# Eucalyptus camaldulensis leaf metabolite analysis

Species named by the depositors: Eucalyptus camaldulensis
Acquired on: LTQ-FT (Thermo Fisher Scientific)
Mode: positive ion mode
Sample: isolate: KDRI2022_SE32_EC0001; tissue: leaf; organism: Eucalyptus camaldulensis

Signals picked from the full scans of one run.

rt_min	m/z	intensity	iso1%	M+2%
39.92	582.292	1.6e4	-	-
39.92	551.249	1.2e4	-	-
39.92	952.514	1.1e4	-	-
39.95	380.034	6.2e4	-	-
39.95	565.265	5.8e4	26	-
39.95	587.247	3.0e4	30	-
39.95	521.273	1.4e4	-	-
39.98	877.352	4.4e4	39	-
39.98	895.363	2.5e4	43	-
39.98	733.309	2.2e4	46	-
39.98	917.345	1.9e4	58	-
40.01	563.250	2.5e4	28	-
40.01	675.268	1.8e4	-	-
40.03	683.327	1.3e4	-	-
40.03	678.371	1.1e4	-	-
40.06	236.184	3.0e4	-	-
40.14	378.025	1.9e4	-	-
40.17	643.249	2.4e4	36	-
40.17	489.306	2.0e4	-	-
40.17	511.288	1.9e4	-	-
40.17	506.334	1.6e4	-	-
40.17	643.292	1.2e4	36	93
40.17	551.250	1.1e4	-	-
40.17	541.282	1.1e4	-	-
40.20	665.260	2.9e4	30	-
40.22	308.002	4.6e4	-	-
40.22	1210.583	2.8e4	45	-
40.25	681.347	3.5e4	31	-
40.25	676.392	2.0e4	43	-
40.25	311.995	2.0e4	-	-
40.25	623.344	1.7e4	-	-
40.25	625.277	1.2e4	-	-
40.28	571.216	2.7e4	23	-
40.31	607.310	1.2e4	-	-
40.34	968.509	1.9e4	48	-
40.34	1192.573	1.5e4	54	-
40.34	271.188	1.3e4	-	-
40.37	377.042	2.9e4	-	-
40.39	1017.510	4.2e4	57	20
40.39	973.465	1.4e4	-	-
